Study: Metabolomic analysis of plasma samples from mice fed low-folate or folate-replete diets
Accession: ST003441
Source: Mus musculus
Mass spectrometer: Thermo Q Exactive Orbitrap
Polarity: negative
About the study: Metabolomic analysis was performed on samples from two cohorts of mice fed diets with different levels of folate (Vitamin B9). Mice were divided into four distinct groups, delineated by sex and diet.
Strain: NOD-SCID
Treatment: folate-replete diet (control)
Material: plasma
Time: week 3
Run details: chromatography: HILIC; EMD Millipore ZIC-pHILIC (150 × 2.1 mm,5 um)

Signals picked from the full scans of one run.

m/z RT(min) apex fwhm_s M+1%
137.032 3.66 3.7e4 11 -
93.046 3.68 2.8e5 17 -
243.135 3.68 4.8e4 42 -
98.398 3.68 3.6e4 10 -
173.046 3.70 9.2e4 84 -
234.935 3.70 7.2e4 18 -
264.001 3.70 3.5e4 14 -
151.007 3.70 3.3e4 16 -
255.089 3.72 7.3e4 24 -
236.932 3.72 5.7e4 17 -
159.067 3.72 4.7e4 42 -
85.030 3.74 1.8e5 29 -
82.030 3.74 3.9e4 31 -
137.030 3.74 3.3e4 17 -
183.013 3.74 3.3e4 17 -
203.998 3.76 8.5e4 13 -
202.109 3.76 3.2e4 41 -
227.998 3.78 1.0e5 13 -
177.023 3.78 1.0e5 18 -
429.081 3.78 8.2e4 31 -
203.003 3.78 7.4e4 11 -
133.992 3.80 1.7e5 12 -
147.067 3.80 1.7e5 24 -
411.091 3.80 3.4e4 73 -
335.136 3.82 1.7e5 35 -
283.083 3.82 6.4e4 22 -
275.097 3.82 6.0e4 33 -
172.062 3.82 3.4e4 63 -
140.979 3.84 3.1e4 54 -
238.022 3.86 3.3e4 32 -
200.003 3.88 6.4e4 14 -
220.066 3.88 3.6e4 24 -
154.015 3.88 3.4e4 12 -
202.019 3.90 5.1e4 12 -
261.044 3.92 4.0e5 19 11
243.124 3.92 5.0e4 42 -
210.045 3.92 4.1e4 17 -
79.957 3.94 1.3e5 7 -
400.210 3.94 5.8e4 64 -
164.036 3.94 4.2e4 12 -
257.140 3.94 3.9e4 59 -
195.034 3.94 3.8e4 18 -
229.120 3.96 9.2e4 31 -
378.033 3.96 3.9e4 18 -
136.041 3.98 3.4e4 45 -
207.088 3.98 3.2e4 37 -
251.079 4.02 6.1e4 17 -
149.010 4.02 3.1e4 173 -
252.088 4.04 4.7e4 25 -
79.957 4.06 2.6e5 14 -
132.045 4.06 9.9e4 13 -
463.946 4.06 6.6e4 12 -
158.062 4.06 5.7e4 15 -
233.985 4.08 1.3e5 13 -
213.002 4.08 1.2e5 14 -
423.091 4.08 1.1e5 11 -
134.048 4.08 8.9e4 45 -
446.995 4.08 5.7e4 8 -
613.222 4.08 4.5e4 12 -
226.049 4.08 3.7e4 14 -
131.038 4.08 3.3e4 11 -
136.992 4.10 1.5e5 17 -
385.969 4.10 5.1e4 13 -
172.098 4.10 4.5e4 35 -
211.999 4.12 2.7e5 14 -
211.995 4.12 2.2e5 17 -
200.174 4.12 3.6e4 170 -
107.050 4.14 1.5e5 15 -
211.923 4.14 4.9e4 11 -
229.145 4.14 3.9e4 25 -
115.040 4.16 3.6e5 13 7
165.056 4.18 8.5e4 17 -
222.078 4.20 3.8e5 24 -
775.686 4.20 3.5e4 44 -
164.986 4.22 3.7e4 12 -
195.114 4.23 8.1e4 23 -
128.942 4.23 4.7e4 12 -
188.093 4.25 2.1e5 31 -
103.042 4.25 9.2e4 6 -
353.001 4.25 8.8e4 18 -
259.130 4.25 4.7e4 18 -
223.081 4.25 4.2e4 20 -
94.984 4.25 4.1e4 18 -
272.884 4.27 4.1e4 117 -
346.109 4.27 3.5e4 37 -
396.043 4.27 3.2e4 11 -
178.881 4.29 2.3e5 13 -
180.879 4.29 9.4e4 13 -
225.089 4.29 4.8e4 26 -
111.009 4.29 4.8e4 19 -
208.029 4.29 3.6e4 14 -
187.109 4.29 3.5e4 42 -
284.992 4.31 6.0e4 14 -
215.074 4.31 3.5e4 12 -
114.936 4.35 3.1e5 20 -
208.062 4.35 3.5e4 23 -
118.041 4.35 3.3e4 151 -
112.041 4.37 2.4e5 24 -
200.003 4.37 1.3e5 13 -
178.051 4.37 6.9e4 16 -
188.940 4.37 3.1e4 109 -
163.041 4.37 3.1e4 14 -
131.072 4.39 1.1e5 35 -
217.120 4.39 4.9e4 24 -
214.019 4.41 4.1e5 16 10
215.104 4.43 1.4e5 31 -
158.083 4.43 4.7e4 33 -
440.874 4.43 3.4e4 73 -
181.018 4.43 3.3e4 18 -
387.142 4.45 6.0e4 25 -
197.155 4.45 5.2e4 54 -
320.896 4.45 4.5e4 54 -
113.025 4.45 4.2e4 79 -
98.398 4.45 3.6e4 14 -
198.955 4.47 2.0e5 179 -
87.011 4.47 6.6e4 11 -
86.025 4.47 5.8e4 38 -
151.007 4.47 5.4e4 20 -
273.081 4.49 7.4e4 23 -
197.958 4.49 5.1e4 172 -
87.006 4.49 3.7e4 8 -
291.099 4.49 3.4e4 23 -
223.076 4.51 5.9e4 41 -
219.088 4.53 5.3e4 24 -
195.034 4.57 5.7e4 19 -
280.904 4.59 6.7e4 98 -
338.137 4.59 4.2e4 45 -
185.013 4.61 1.7e5 14 -
293.117 4.61 6.2e4 45 -
174.078 4.63 2.7e5 27 11
348.043 4.63 2.3e5 22 13
110.976 4.65 2.5e5 12 -
256.156 4.65 9.5e4 13 -
98.398 4.65 3.3e4 17 -
202.073 4.67 9.7e4 22 -
99.009 4.67 5.7e4 33 -
385.166 4.67 3.4e4 19 -
275.936 4.67 3.3e4 148 -
144.031 4.69 3.5e4 24 -
336.131 4.69 3.4e4 39 -
73.030 4.71 1.4e5 30 -
400.055 4.71 8.6e4 27 -
467.142 4.71 3.5e4 25 -
380.907 4.71 3.5e4 119 -
221.031 4.71 3.1e4 19 -
392.070 4.77 5.2e4 27 -
227.129 4.77 5.0e4 63 -
219.107 4.79 1.2e5 29 -
188.057 4.79 4.2e4 20 -
110.036 4.79 4.1e4 25 -
167.083 4.79 3.5e4 79 -
221.007 4.79 3.4e4 44 -
129.020 4.81 9.9e4 25 -
174.056 4.83 6.3e4 20 -
114.020 4.83 6.1e4 26 -
185.046 4.83 3.5e4 93 -
322.078 4.85 4.1e4 27 -
147.067 4.87 1.6e5 27 -
164.003 4.87 5.2e4 19 -
190.051 4.87 3.7e4 19 -
235.073 4.89 6.9e4 18 -
88.041 4.93 4.3e4 32 -
424.018 4.95 3.1e4 14 -
425.014 4.97 1.2e5 20 19
306.059 4.97 8.6e4 18 -
164.080 4.97 6.7e4 7 -
244.066 4.97 6.7e4 17 -
174.095 4.97 5.0e4 8 -
419.173 4.97 3.5e4 15 -
204.065 4.99 7.6e4 28 -
256.920 4.99 4.0e4 11 -
84.951 5.01 3.8e5 11 -
351.134 5.01 1.5e5 22 23
375.161 5.01 6.4e4 31 -
189.005 5.01 3.8e4 33 -
502.992 5.01 3.5e4 14 -
130.051 5.03 1.4e5 39 -
410.088 5.03 1.1e5 15 -
265.045 5.03 8.7e4 19 -
165.069 5.03 5.2e4 19 -
495.118 5.03 4.7e4 11 -
385.188 5.03 4.5e4 28 -
159.030 5.03 3.8e4 31 -
454.151 5.03 3.2e4 18 -
418.169 5.05 3.1e5 15 -
156.076 5.05 2.9e5 18 -
361.161 5.05 1.6e5 24 15
279.040 5.05 1.4e5 22 -
168.014 5.05 1.4e5 19 -
329.040 5.05 7.9e4 9 -
371.188 5.05 4.9e4 20 -
281.037 5.05 4.6e4 21 -
176.104 5.05 3.7e4 17 -
425.121 5.07 1.3e5 14 20
258.062 5.07 3.4e4 19 -
410.158 5.09 1.6e5 17 23
174.092 5.09 5.8e4 15 -
214.092 5.09 4.6e4 30 -
363.003 5.09 3.9e4 15 -
135.045 5.11 1.3e5 20 -
163.041 5.11 1.1e5 18 -
208.062 5.11 4.4e4 18 -
164.063 5.11 3.4e4 24 -
420.185 5.13 1.1e5 15 -
267.060 5.13 6.6e4 17 -
427.030 5.13 4.5e4 18 -
427.137 5.13 4.2e4 12 -
210.045 5.13 3.9e4 17 -
167.035 5.13 3.5e4 25 -
281.055 5.13 3.4e4 18 -
348.065 5.15 2.6e5 33 11
174.041 5.15 8.4e4 17 -
94.982 5.15 5.8e4 24 -
79.957 5.17 6.7e4 71 -
336.153 5.17 6.1e4 26 -
84.009 5.17 6.0e4 26 -
264.001 5.17 5.1e4 13 -
181.048 5.17 3.6e4 6 -
190.073 5.19 4.8e4 20 -
175.025 5.19 3.5e4 30 -
144.067 5.23 4.0e4 32 -
355.017 5.25 9.7e4 18 -
339.040 5.25 6.0e4 32 -
135.971 5.25 3.8e4 189 -
94.984 5.27 3.7e4 29 -
340.034 5.27 3.6e4 30 -
326.125 5.29 1.3e5 29 18
135.067 5.29 3.7e4 17 -
117.037 5.31 1.8e5 17 -
142.051 5.31 1.5e5 24 -
139.007 5.33 4.2e5 169 -
269.067 5.33 2.0e5 21 14
71.014 5.33 1.1e5 14 -
284.126 5.33 4.8e4 36 -
116.040 5.33 4.4e4 13 -
172.062 5.33 3.3e4 69 -
116.072 5.33 3.2e4 21 -
132.997 5.35 5.0e4 13 -
195.014 5.35 4.1e4 12 -
337.151 5.37 6.5e4 25 -
467.142 5.37 4.7e4 23 -
226.084 5.39 1.8e5 17 -
133.051 5.39 1.5e5 31 -
283.802 5.39 4.3e4 44 -
194.940 5.39 4.2e4 36 -
187.867 5.39 3.7e4 33 -
233.925 5.39 3.2e4 52 -
150.023 5.41 3.9e4 24 -
244.120 5.41 3.9e4 40 -
110.036 5.41 3.8e4 16 -
237.025 5.41 3.6e4 19 -
253.120 5.43 8.0e4 23 -
220.977 5.43 6.1e4 13 -
215.129 5.45 7.2e4 46 -
185.869 5.45 4.0e4 52 -
385.210 5.47 3.3e4 33 -
232.925 5.49 2.1e5 35 -
276.932 5.49 1.0e5 179 -
203.869 5.49 7.5e4 55 -
411.091 5.49 6.1e4 69 -
188.940 5.49 3.4e4 31 -
315.003 5.49 3.2e4 19 -
110.025 5.51 4.5e4 73 -
221.183 5.51 4.2e4 14 -
466.107 5.51 3.6e4 16 -
298.914 5.53 9.9e4 162 -
263.023 5.53 9.1e4 15 -
343.065 5.53 5.0e4 27 -
396.866 5.53 3.9e4 19 -
215.057 5.53 3.6e4 71 -
833.523 5.53 3.2e4 85 -
125.900 5.55 2.2e5 72 -
164.036 5.55 5.4e4 18 -
461.161 5.55 4.1e4 159 -
194.119 5.55 3.7e4 63 -
134.865 5.57 3.7e5 59 -
136.863 5.57 1.6e5 57 -
358.881 5.57 5.3e4 29 -
205.072 5.57 4.7e4 26 -
248.151 5.57 3.8e4 18 -
152.072 5.57 3.4e4 169 -
160.062 5.58 3.8e5 21 6
265.148 5.58 1.3e5 34 -
243.124 5.58 1.1e5 19 -
299.158 5.58 9.6e4 20 -
180.034 5.58 7.0e4 59 -
293.144 5.58 4.4e4 17 -
229.072 5.58 4.2e4 8 -
279.164 5.58 3.4e4 98 -
115.021 5.60 3.8e5 5 -
130.081 5.60 1.2e5 12 -
199.073 5.60 1.1e5 25 -
215.104 5.60 1.0e5 27 -
317.052 5.60 1.0e5 21 -
419.012 5.60 7.6e4 13 -
269.104 5.60 6.4e4 14 -
311.170 5.60 5.6e4 53 -
386.183 5.60 5.0e4 15 -
132.094 5.60 4.7e4 5 -
312.732 5.60 4.6e4 9 -
98.398 5.60 4.0e4 51 -
272.126 5.60 3.9e4 18 -
243.088 5.60 3.9e4 12 -
224.093 5.60 3.8e4 38 -
338.897 5.60 3.3e4 18 -
204.914 5.60 3.3e4 26 -
103.015 5.62 2.0e5 12 -
172.098 5.62 1.1e5 27 -
188.061 5.62 9.9e4 9 -
257.925 5.62 7.7e4 179 -
252.965 5.62 6.2e4 5 -
96.985 5.62 5.3e4 126 -
324.094 5.62 3.2e4 6 -
292.141 5.64 3.8e5 29 -
189.058 5.64 2.9e5 13 -
347.957 5.64 1.7e5 17 -
130.092 5.64 1.2e5 12 -
173.958 5.64 1.1e5 44 -
220.937 5.64 8.0e4 24 -
258.080 5.64 7.9e4 8 -
161.046 5.64 7.7e4 98 -
140.072 5.64 7.2e4 96 -
261.079 5.66 2.5e5 17 -
825.739 5.66 1.8e5 52 66
231.049 5.66 1.7e5 13 -
231.069 5.66 1.1e5 13 -
311.071 5.66 8.1e4 13 -
184.062 5.66 7.1e4 3 -
205.868 5.66 6.9e4 133 -
290.991 5.66 6.7e4 12 -
225.796 5.68 3.1e5 23 -
114.024 5.68 1.8e5 8 -
144.046 5.68 8.6e4 8 -
148.991 5.68 8.6e4 7 -
227.794 5.68 7.6e4 26 -
166.994 5.68 7.5e4 13 -
89.038 5.68 6.9e4 5 -
90.954 5.68 5.6e4 13 -
116.035 5.68 5.5e4 19 -
304.053 5.70 3.2e5 19 -
826.408 5.70 1.9e5 29 -
283.164 5.70 1.6e5 15 -
330.943 5.70 1.3e5 14 -
242.102 5.70 1.1e5 14 -
290.182 5.70 9.4e4 15 -
390.159 5.70 8.5e4 12 -
131.085 5.70 8.5e4 22 -
170.080 5.70 7.8e4 23 -
116.935 5.72 2.9e5 185 -
336.899 5.72 2.6e5 23 -
289.986 5.72 2.5e5 16 -
186.976 5.72 1.7e5 13 -
444.942 5.72 1.1e5 13 -
237.006 5.72 9.2e4 15 -
199.000 5.72 8.8e4 9 -
187.026 5.72 8.1e4 12 -
328.156 5.72 7.5e4 13 -
335.903 5.72 7.5e4 29 -
174.041 5.72 5.0e4 12 -
221.801 5.74 4.0e5 33 -
258.921 5.74 2.8e5 201 -
187.030 5.74 2.1e5 15 -
187.112 5.74 1.7e5 13 -
133.032 5.74 1.4e5 17 -
206.047 5.74 1.3e5 131 -
211.009 5.74 1.1e5 9 -
179.956 5.74 9.3e4 17 -
222.016 5.74 9.2e4 12 -
167.054 5.74 7.2e4 9 -
136.101 5.76 2.2e5 15 -
192.002 5.76 1.9e5 16 -
365.968 5.76 1.7e5 9 -
290.983 5.76 1.6e5 15 -
89.043 5.76 1.4e5 13 -
89.006 5.76 1.3e5 12 -
130.931 5.76 7.7e4 42 -
300.113 5.76 7.4e4 19 -
253.218 5.78 1.1e5 30 -
174.955 5.78 7.1e4 40 -
367.964 5.78 6.2e4 17 -
212.835 5.80 3.5e5 144 -
71.014 5.80 2.1e5 16 -
216.831 5.80 1.7e5 112 -
298.990 5.80 1.4e5 16 -
226.969 5.80 1.2e5 17 -
100.986 5.80 1.1e5 59 -
337.899 5.80 9.3e4 13 -
223.040 5.80 9.2e4 15 -
122.968 5.80 7.4e4 53 -
114.024 5.82 3.2e5 10 -
107.934 5.82 2.5e5 222 -
177.958 5.82 2.2e5 16 -
186.037 5.82 1.5e5 7 -
426.931 5.82 1.1e5 16 -
925.716 5.82 1.1e5 8 -
185.082 5.82 9.9e4 6 -
107.050 5.82 5.4e4 14 -
200.062 5.84 1.1e5 27 -
200.105 5.84 7.9e4 16 -
167.058 5.86 2.4e5 375 -
